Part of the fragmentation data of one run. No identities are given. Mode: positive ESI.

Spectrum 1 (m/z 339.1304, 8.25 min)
99.0454 11
124.1164 10
127.0740 8
161.1297 8
163.1546 11
165.0899 9
171.1733 34
235.2105 14
263.2011 100
264.2057 20
265.2094 13
281.3070 9
309.2759 9
330.1994 9

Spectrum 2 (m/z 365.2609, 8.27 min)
363.2508 51
365.2661 100

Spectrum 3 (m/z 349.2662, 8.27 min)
143.0716 4
191.1408 4
193.1896 6
209.0046 5
209.0765 4
222.0791 7
293.1936 5
346.6933 5
347.1381 4
347.2492 17
349.2708 100

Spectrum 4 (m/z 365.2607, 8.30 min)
110.0469 6
158.9676 5
162.1013 5
195.0766 4
226.9502 6
239.1194 4
263.1756 4
315.7179 5
324.1908 8
362.2471 5
362.6841 5
363.1553 14
363.2502 75
365.2647 100

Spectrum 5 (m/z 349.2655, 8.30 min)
111.0555 9
133.0983 9
139.0719 8
163.1495 9
184.1264 9
191.1024 9
245.2272 9
262.8915 8
288.7429 8
327.1864 9
347.1281 12
347.1709 8
347.2032 15
349.2688 100

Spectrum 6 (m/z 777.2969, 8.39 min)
319.2237 5
399.1508 100
400.1539 18
401.1498 92
402.1524 19

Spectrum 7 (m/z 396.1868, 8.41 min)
107.0869 35
151.1473 20
167.1112 13
171.1769 16
205.1922 28
247.2052 20
265.2149 100
265.2661 18
266.2165 28
319.2233 38
345.1408 20
347.1386 31
393.2108 37
394.2153 20

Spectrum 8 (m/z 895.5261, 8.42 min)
163.1013 11
238.1603 13
288.9189 12
382.8321 12
469.2754 11
552.3259 18
597.3983 13
696.4109 14
697.4114 17
702.8516 11
779.5255 11
801.7537 11
827.2858 12
895.5389 100

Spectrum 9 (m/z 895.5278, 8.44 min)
185.0784 2
226.9513 3
322.1801 2
439.2967 2
469.2702 6
528.8654 2
557.3046 2
566.3134 2
608.9783 2
696.4161 9
697.4210 6
823.5212 6
824.4359 2
895.5383 100

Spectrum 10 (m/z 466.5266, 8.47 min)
193.0498 68
199.1085 67
213.1047 62
359.2079 62
363.3769 65
397.2731 65
400.7996 71
406.2169 74
428.3238 64
463.2753 100
463.4030 68
463.7818 75
464.2768 96
464.3199 64

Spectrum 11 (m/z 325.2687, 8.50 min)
109.1011 6
137.1440 8
149.0973 6
149.1338 10
155.1407 6
165.1666 7
167.1112 7
233.2281 6
261.2263 11
277.2260 10
279.2321 100
280.2360 48
285.2800 7
325.2703 23

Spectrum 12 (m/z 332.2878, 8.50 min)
105.0692 100
122.0963 72
123.1019 28
125.0583 28
149.0220 32
151.0943 28
293.1698 31
293.2073 28
315.3078 30
317.3007 28
330.1924 17
330.2681 25
330.3334 32

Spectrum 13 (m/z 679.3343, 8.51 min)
101.0819 5
250.1984 5
279.1972 12
347.2549 100
347.3021 5
348.2588 18
349.2553 5
363.2523 6
411.2497 7
412.2549 5
471.2732 6
472.2739 6
591.0714 5
679.3442 32

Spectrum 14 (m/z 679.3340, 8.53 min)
214.1190 7
265.9581 7
297.1672 7
347.2552 100
347.7839 6
348.2588 34
349.2706 7
354.2756 10
363.2495 11
365.2831 7
447.7088 6
545.2156 6
676.5040 7
677.4330 10

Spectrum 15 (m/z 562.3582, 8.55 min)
99.0472 63
131.0854 59
133.0901 60
232.1266 77
288.9247 100
306.9423 65
336.2961 60
361.2328 59
492.4980 67
519.4967 72
559.3621 77
559.8918 95
560.3074 68
560.3934 67

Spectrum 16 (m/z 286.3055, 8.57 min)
123.0765 25
135.8541 26
144.0972 32
145.1503 27
179.1827 30
189.1657 50
201.0878 29
220.1555 33
220.9376 66
230.2171 26
253.1887 35
268.2998 47
284.2924 100
284.3362 25

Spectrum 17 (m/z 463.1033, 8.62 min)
134.0967 54
187.1582 57
231.0361 54
233.0857 53
270.3072 59
305.1803 71
307.1493 76
323.1828 53
347.7573 54
423.2926 59
440.3190 65
445.3702 53
458.8954 54
461.2947 100

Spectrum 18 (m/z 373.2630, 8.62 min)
134.0967 79
140.9985 73
157.1053 91
215.1375 59
226.9461 79
229.1793 78
245.0620 65
254.1935 67
286.3096 78
297.1774 62
313.1521 73
354.3395 64
370.4219 62
371.2822 100

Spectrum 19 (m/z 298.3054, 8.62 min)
114.0921 24
130.1187 28
210.2004 23
215.1784 23
228.2331 100
229.2384 27
230.2381 26
237.1170 25
238.1601 26
257.2458 25
257.2699 28
258.2395 22
289.1928 27
296.1935 22

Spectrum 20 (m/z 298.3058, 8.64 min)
102.0902 12
121.1016 7
138.1277 7
162.9996 7
165.1641 6
228.2321 100
229.2377 33
230.2352 12
242.2508 12
243.2488 7
257.2522 7
263.2079 8
271.7883 6
283.1939 7

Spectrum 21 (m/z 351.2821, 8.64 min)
107.0856 6
171.1386 6
175.1454 7
195.1794 8
210.0216 7
213.1827 6
237.2243 6
255.2399 8
333.2733 14
334.2672 7
349.1822 30
349.2326 14
349.2727 15
351.2859 100

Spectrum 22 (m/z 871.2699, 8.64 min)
205.1896 4
265.2133 6
319.2233 20
447.1348 100
448.1381 25
449.1418 5

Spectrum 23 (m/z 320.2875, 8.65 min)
145.1000 7
155.0589 8
188.1233 6
235.2115 6
241.1056 7
279.1625 10
280.1732 7
283.1828 8
297.1772 7
315.1912 6
320.2911 100

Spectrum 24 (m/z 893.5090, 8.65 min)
161.0564 3
310.9091 3
373.2716 3
407.1601 3
407.2605 3
466.5327 9
467.5309 6
552.3352 4
565.1143 4
694.4070 8
695.4121 3
696.4181 4
823.5058 5
893.5209 100

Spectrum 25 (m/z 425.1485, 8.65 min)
105.0746 9
107.0864 14
135.0780 9
135.1151 13
151.1466 9
153.0908 14
167.1074 10
191.1024 9
205.1951 33
229.1961 13
247.2026 11
265.2152 100
266.2230 25
382.2091 9

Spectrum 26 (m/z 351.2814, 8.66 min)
184.0023 6
195.1767 6
213.1803 7
235.1047 6
255.2467 7
275.2677 8
293.2790 6
321.2626 6
329.1840 6
331.1405 6
333.2775 12
334.2990 6
349.1839 60
349.2716 100

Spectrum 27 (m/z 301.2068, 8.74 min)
96.0898 5
103.0747 5
123.1317 3
173.1494 4
220.2141 3
239.2316 7
240.2407 6
241.2556 3
257.2463 30
258.2508 40
259.2535 9
276.2580 4
299.2707 3
301.2109 100

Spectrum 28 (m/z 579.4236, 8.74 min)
128.8640 5
230.1205 5
301.2107 100
301.2599 5
302.2136 25
320.1897 5
337.3445 5
463.2548 6
489.3229 5
529.3552 5
576.3645 7
576.4531 5
577.4026 13
579.4323 79

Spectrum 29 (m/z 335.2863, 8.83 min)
107.9710 60
165.1666 63
204.9872 59
237.1078 62
273.1781 69
298.0633 69
299.1880 62
300.8704 60
303.2329 100
310.9688 56
317.1936 62
322.9879 56
333.1741 60
333.2433 52

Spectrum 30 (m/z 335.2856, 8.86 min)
129.9916 46
130.9943 59
139.1424 54
146.9303 45
149.0974 55
211.9964 46
217.1303 68
285.2264 100
314.2628 50
317.2122 50
326.7907 53
333.1616 92
333.2162 61
333.3318 60

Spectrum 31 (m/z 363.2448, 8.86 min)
158.9628 76
200.1266 59
205.2182 55
226.9485 100
235.2086 50
241.2572 42
269.1862 58
295.1807 56
303.2309 91
361.1484 50
361.2312 41
361.2735 38

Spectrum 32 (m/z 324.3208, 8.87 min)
123.1162 7
142.1187 7
165.1639 7
216.8987 8
219.2108 13
220.0611 6
262.2273 8
279.2292 8
281.1970 10
284.2994 6
286.3098 12
292.1724 9
295.2661 9
324.3256 100

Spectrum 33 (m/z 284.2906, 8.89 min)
98.0672 4
109.0678 4
125.1141 4
139.1065 4
151.1455 4
175.1534 4
190.1709 5
195.1740 4
237.2152 5
243.0691 5
250.1545 4
257.1438 5
282.2771 9
284.2943 100

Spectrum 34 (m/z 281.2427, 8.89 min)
95.0806 52
105.0665 31
121.1104 25
123.1162 45
125.1319 25
139.1112 28
149.0828 28
194.1992 28
217.1963 100
219.2382 32
235.2067 38
236.2174 29
250.0852 30
279.1893 36

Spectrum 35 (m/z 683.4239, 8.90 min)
195.1935 8
200.1040 7
227.1442 7
228.9596 7
303.2332 7
347.2560 15
353.2990 9
363.2502 100
364.2465 16
368.3031 7
375.1835 8
511.2824 8
516.2764 8
666.2109 8

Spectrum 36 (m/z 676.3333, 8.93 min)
226.9583 5
233.9862 3
268.1390 3
286.1398 10
363.2467 4
366.2335 4
434.1920 11
435.1915 9
438.1920 3
448.3030 3
483.4567 6
648.4333 4
673.9249 3
676.3427 100

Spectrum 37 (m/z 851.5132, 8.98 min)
148.9201 43
199.1452 55
207.1330 46
226.9478 79
379.1378 60
405.3067 100
459.3650 45
469.2674 44
487.3615 47
578.3903 44
648.4379 49
675.9941 43
809.0630 47
848.9158 48

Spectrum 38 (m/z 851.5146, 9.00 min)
147.1087 5
226.9508 9
310.2081 4
381.2836 4
405.3097 9
406.3131 4
568.0449 4
636.9590 4
649.4380 5
716.8024 5
739.0280 4
807.9993 9
848.2368 4
851.5242 100

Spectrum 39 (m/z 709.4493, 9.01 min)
163.1063 64
163.1368 71
226.9496 100
233.1283 73
446.2864 69
452.2092 64
516.0682 73
532.3358 80
583.3691 66
641.8660 74
696.4601 67
705.5037 79
707.4283 83
707.6028 66

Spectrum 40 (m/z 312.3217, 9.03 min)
139.1470 4
143.0349 5
158.9692 4
171.0028 4
175.0218 4
177.8264 6
201.0735 4
211.0062 5
219.8690 4
224.1035 4
242.2478 6
270.1762 5
300.1559 5
312.3257 100

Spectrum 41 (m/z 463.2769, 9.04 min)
138.0995 33
155.0712 31
214.2567 31
233.1676 30
242.2809 60
268.2919 35
307.2350 30
377.2368 35
393.2052 33
419.2238 33
421.3003 61
442.3467 31
461.3058 42
463.2783 100

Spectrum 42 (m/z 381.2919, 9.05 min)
107.9668 8
111.1163 10
113.0612 11
149.0972 8
153.1243 8
188.1041 9
221.1399 9
290.0090 9
295.1957 11
315.1098 13
315.2253 16
365.3376 19
379.2448 13
381.2964 100

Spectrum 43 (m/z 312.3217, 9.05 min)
82.9621 5
110.0677 5
143.0359 7
188.0004 5
222.1859 4
242.2452 26
243.2511 10
269.1042 5
271.2606 5
274.2217 5
290.1751 5
310.2452 4
310.3080 15
312.3257 100

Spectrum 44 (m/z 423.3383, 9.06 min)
166.0957 7
167.1214 7
173.0706 7
205.1239 8
218.2047 8
291.0640 8
318.1697 6
347.2753 9
376.3714 8
384.1881 6
386.2385 8
397.2494 8
420.3085 7
423.3441 100

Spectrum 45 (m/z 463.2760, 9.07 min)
153.1711 76
190.9070 65
210.1109 81
242.2906 61
327.2294 61
389.7241 74
393.2076 99
404.2854 63
410.1936 58
429.4158 57
439.2003 73
445.3574 92
461.2835 69
461.3174 100

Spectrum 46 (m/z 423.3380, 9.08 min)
167.0159 6
220.9475 6
255.1971 6
288.9321 8
300.0111 6
361.2097 6
379.3310 5
407.3516 6
419.2686 8
420.3370 6
421.1726 7
421.3073 10
421.7828 6
423.3431 100

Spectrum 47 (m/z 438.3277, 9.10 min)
107.0834 7
195.0959 7
235.1351 7
238.0710 7
286.3094 7
288.9220 8
353.3023 10
368.9561 7
373.2518 11
380.2658 8
422.1958 7
435.2135 7
435.2917 10
438.3340 100

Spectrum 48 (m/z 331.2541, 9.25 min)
139.9300 52
187.8450 44
189.1129 47
197.9756 45
232.8306 62
250.1856 51
261.1262 44
261.9534 51
265.9695 53
288.0028 61
298.0840 40
311.1725 57
329.0861 76
329.1665 100

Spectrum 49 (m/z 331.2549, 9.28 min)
128.9589 88
229.1010 100
243.9417 80
271.8999 70
272.8919 88
297.2461 88
320.2145 84

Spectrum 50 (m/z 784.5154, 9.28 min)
171.0397 11
228.9565 11
386.2431 11
581.3902 10
595.4706 11
649.7816 11
695.5241 37
749.4833 15
750.4983 16
752.4828 15
767.4937 12
781.5255 13
782.5152 14
784.5261 100

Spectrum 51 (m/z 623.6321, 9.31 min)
144.0495 5
214.1259 5
256.2648 12
312.1107 5
312.3268 100
313.2722 5
313.3271 24
329.0686 5
371.2310 5
551.3536 6
557.3893 5
619.4156 5
621.4186 10
621.9196 5

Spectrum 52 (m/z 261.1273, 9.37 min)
165.8709 5
223.0622 7
230.0059 6
258.2877 7
259.1118 10
259.1489 6
259.2831 11
261.1303 100

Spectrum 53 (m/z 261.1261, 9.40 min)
156.9506 98
180.9480 74
185.1054 79
206.9438 100
216.9513 66
219.0995 91
239.9234 74
259.0782 98
259.1125 51
259.2821 83

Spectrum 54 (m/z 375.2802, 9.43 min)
153.0924 83
172.1086 100
195.1433 75
237.1140 76
264.8800 78
287.2399 67
303.1324 76
305.0970 71
333.2808 75
355.7422 90
372.3168 70
373.1493 68
373.2179 73
373.2702 92

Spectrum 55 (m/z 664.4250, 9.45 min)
111.1186 31
217.0863 30
226.9512 33
238.8181 31
254.1493 42
400.2422 35
425.7905 32
647.1669 34
654.4568 50
660.4698 43
661.4097 49
661.4748 73
661.9564 61
662.4575 100

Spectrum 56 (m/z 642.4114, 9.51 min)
158.9669 13
163.0353 12
255.0830 12
276.9445 14
332.8233 13
360.3358 21
440.8959 13
505.7888 17
605.4398 13
606.8829 13
634.7913 13
639.4058 100
639.9354 36
640.4062 50

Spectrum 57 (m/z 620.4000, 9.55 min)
133.1007 75
277.1566 63
299.1607 79
362.9410 81
457.2857 62
464.2451 64
489.3011 79
511.3185 62
519.3246 69
609.9235 63
610.4304 67
617.4009 79
617.9180 100
618.4344 78

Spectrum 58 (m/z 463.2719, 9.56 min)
133.0892 36
242.2723 29
255.1180 23
255.9707 31
325.7985 24
354.8646 23
384.3174 23
393.2571 29
423.3209 100
424.3263 99
438.0713 33
452.7980 26
460.3424 33
461.3170 65

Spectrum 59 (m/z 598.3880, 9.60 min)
200.9552 8
207.0986 6
210.1140 6
226.9510 6
349.1809 11
362.9248 10
529.3095 6
566.8978 7
587.4030 16
595.3782 29
595.9158 11
596.3790 21
596.4175 12
598.3958 100

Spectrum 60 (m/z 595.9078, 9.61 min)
132.9859 53
138.0926 57
219.1586 55
226.9530 61
252.8690 100
253.1603 60
320.8724 55
475.3402 61
525.2888 93
562.8533 54
587.4083 54
587.9058 55
592.3789 60
593.3074 68

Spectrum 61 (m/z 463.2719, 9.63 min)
136.1141 82
141.9645 70
183.0639 64
189.1758 67
243.1218 67
317.0988 65
365.6684 92
378.1229 71
397.2375 74
407.3610 77
421.2805 62
440.7077 62
448.3514 100
461.1539 95

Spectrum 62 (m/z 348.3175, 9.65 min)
160.1283 93
170.0442 76
198.2081 100
204.8932 85
261.0811 93
279.6970 91
282.8179 85
327.7555 96
346.1507 74

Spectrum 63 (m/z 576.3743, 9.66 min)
188.1015 43
238.1141 39
405.3589 42
424.7764 52
439.2840 53
565.4044 89
573.2892 60
573.3409 100
573.4213 79
573.9041 62
574.2856 49
574.3350 43
574.4038 70
574.6552 42

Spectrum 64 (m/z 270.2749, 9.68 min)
89.9033 4
111.1185 4
198.9681 4
231.1480 4
231.8506 4
234.1961 4
252.2710 5
253.3090 5
268.2692 6
270.2789 100

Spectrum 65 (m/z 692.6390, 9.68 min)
247.1070 4
278.1845 4
337.9770 4
348.3227 21
349.3310 4
362.9293 7
365.1736 4
367.3167 100
368.3194 32
369.3295 6
423.2659 5
482.3387 5
661.8868 4
689.4937 4

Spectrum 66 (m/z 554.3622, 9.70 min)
151.1237 12
173.1048 10
213.0698 10
296.3100 10
353.2800 9
393.4304 10
417.7520 10
485.2577 11
537.9851 12
544.1053 12
551.3475 55
551.8760 13
552.3569 24
554.3685 100

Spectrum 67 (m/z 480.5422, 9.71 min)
183.0235 74
196.0591 71
226.2600 61
227.1350 66
270.3105 71
335.1472 81
361.1570 69
392.9134 71
393.1422 64
411.3838 76
412.8383 64
441.3011 100
477.3447 69
478.2455 84

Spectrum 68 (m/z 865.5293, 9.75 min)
151.0674 5
201.1130 6
261.1838 5
393.2447 5
419.3236 23
420.3346 7
561.3002 5
634.4614 8
662.4565 5
663.4528 9
729.4811 5
861.5363 6
862.6224 7
865.5412 100

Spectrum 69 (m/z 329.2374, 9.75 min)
95.0882 7
103.0726 6
205.2037 5
259.0716 7
261.0102 7
267.2627 5
268.2756 5
269.2708 6
284.0240 6
286.2805 24
326.3488 6
327.2834 7
327.3372 13
329.2405 100

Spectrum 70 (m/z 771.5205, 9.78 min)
158.9645 73
183.0773 73
226.9509 100
329.2293 73
375.2449 67
482.8109 69
543.3008 75
649.4467 77
729.9761 84
752.4718 71
754.5076 81
767.4910 87
768.5093 67
769.4342 76

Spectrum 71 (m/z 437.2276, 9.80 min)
120.0897 82
169.9871 71
217.1067 77
232.1326 76
252.8784 62
320.8671 68
321.7443 76
344.1743 62
416.2708 70
424.5139 71
434.3049 83
434.3755 76
435.2555 100
435.3243 100

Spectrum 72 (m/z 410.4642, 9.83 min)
120.9856 10
186.2255 9
214.2628 9
238.2187 8
245.2235 10
281.2471 9
284.0981 8
311.2674 8
343.2336 9
352.2822 10
371.1606 11
393.3517 11
394.4071 10
410.4699 100

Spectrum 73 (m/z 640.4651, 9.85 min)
134.9694 100
158.9619 95
161.1298 90
239.1227 76
254.0795 73
283.2600 78
292.2098 76
313.2651 78
343.1488 86
347.1385 75
373.1854 80
392.0620 85
462.8524 83
495.4131 76

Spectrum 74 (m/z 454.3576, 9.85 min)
107.0918 5
176.1189 6
183.0263 6
313.2756 5
320.8620 8
365.1587 6
375.3223 5
385.1371 7
413.2755 5
414.2633 6
451.3337 5
452.2238 5
452.7344 9
454.3642 100

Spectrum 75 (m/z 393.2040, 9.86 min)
129.9939 6
151.0944 6
158.9619 6
203.1818 7
255.1021 7
277.1433 6
295.2456 5
306.1444 5
313.1594 6
350.2678 5
362.1905 6
391.2836 16
393.2094 100

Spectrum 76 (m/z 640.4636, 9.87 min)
108.0868 88
158.9696 76
164.9212 73
298.2353 67
300.9654 70
369.2777 73
371.1618 68
428.2127 71
569.3118 76
578.4781 100
590.5444 67
609.4056 68
637.3920 67
638.3971 97

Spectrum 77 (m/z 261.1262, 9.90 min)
88.0074 45
103.8622 39
127.0337 34
133.1397 45
177.0736 38
223.1097 39
259.0747 45
259.1152 100
259.1516 91
259.2993 39

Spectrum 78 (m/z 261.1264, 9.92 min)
97.0743 52
207.1759 51
237.1048 60
259.0735 100
259.1160 48
259.2160 56
259.2840 51

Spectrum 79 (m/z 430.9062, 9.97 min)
133.0870 9
139.0745 7
158.9651 13
205.1214 7
226.9530 100
227.9536 13
363.2863 11
410.7549 7
415.2274 7
415.2545 10
428.2073 8
428.3614 10
429.2103 7
429.3193 26

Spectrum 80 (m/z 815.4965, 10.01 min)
200.9638 58
239.9607 52
321.1701 58
375.2146 60
430.9274 57
431.3199 60
447.1156 60
593.3936 53
637.4219 53
643.4965 65
778.9092 57
798.8040 60
802.5266 58
811.5500 100

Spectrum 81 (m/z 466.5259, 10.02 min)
194.7655 26
207.1473 25
222.0141 25
243.2863 26
265.9578 35
283.1718 25
377.3648 29
435.2347 25
463.2786 94
463.3409 42
463.7762 52
464.2643 26
464.2983 100
464.7788 25

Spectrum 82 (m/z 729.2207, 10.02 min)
158.9669 18
226.9512 16
347.2905 10
356.0991 10
525.3424 10
592.8112 17
671.4456 10
702.2607 12
702.9677 10
705.5135 10
726.4291 10
727.3956 14
727.4579 100
727.5569 16

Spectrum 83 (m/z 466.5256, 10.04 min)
130.1051 17
264.3038 19
265.9578 30
350.3013 18
362.9371 17
413.2755 19
413.7956 18
423.3503 17
427.0316 19
428.2869 18
463.2871 100
463.7833 60
464.2876 27
464.3340 20

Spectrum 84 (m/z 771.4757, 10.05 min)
163.0759 12
220.1704 15
226.9528 33
230.1537 12
252.8748 12
296.8620 11
362.9261 12
413.2679 20
430.9162 35
498.9006 32
505.0236 11
566.8696 16
635.9049 14
771.4800 100

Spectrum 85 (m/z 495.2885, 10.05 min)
158.9604 33
163.1090 28
226.9507 100
356.9183 25
362.9238 37
391.1994 25
479.4061 30
492.2463 36
492.3037 28
492.5421 76
492.8031 30
493.2121 25
493.2779 25
493.5450 38

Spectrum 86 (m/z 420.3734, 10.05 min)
113.0592 7
145.9692 7
204.9560 8
226.9526 7
229.0741 7
260.1077 8
331.3362 9
333.1755 7
362.2663 9
387.2453 8
418.3201 8
420.3788 100

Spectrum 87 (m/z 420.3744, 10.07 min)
119.8695 10
147.9937 7
149.0221 14
168.0336 6
199.0946 6
215.9003 6
216.9162 6
292.6897 6
298.3144 5
321.1556 6
351.1474 5
357.2079 6
389.7245 5
420.3792 100

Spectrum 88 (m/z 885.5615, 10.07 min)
226.9510 4
301.1410 8
410.4718 4
413.2662 42
414.2710 15
495.2981 100
496.3010 28
497.3018 12

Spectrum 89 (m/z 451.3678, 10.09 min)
141.1286 4
198.7971 3
218.1962 3
225.1598 4
301.1473 3
357.0387 4
382.8439 3
407.1483 3
413.2671 17
413.3402 9
414.2733 4
416.7422 4
419.7951 4
451.3745 100

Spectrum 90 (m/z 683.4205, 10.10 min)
94.1301 72
162.9972 65
165.9863 83
226.9525 65
307.2040 92
350.1896 73
367.2764 73
535.4265 66
536.8920 68
547.0298 69
601.4722 93
614.3535 66
681.4003 100
681.4415 83

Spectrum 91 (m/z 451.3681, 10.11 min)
175.0139 42
261.2261 44
263.7444 42
375.3302 44
381.3578 51
389.7169 45
413.2654 82
413.3373 90
419.7605 42
433.2856 43
448.2736 44
449.1891 46
449.2843 78
449.3348 100

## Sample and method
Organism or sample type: Cyanobacteria
MS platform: maXis
Preparation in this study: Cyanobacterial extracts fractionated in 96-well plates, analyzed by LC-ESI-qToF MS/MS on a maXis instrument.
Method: LC-ESI-qToF MS/MS, maXis
Title: Cyanobacteria
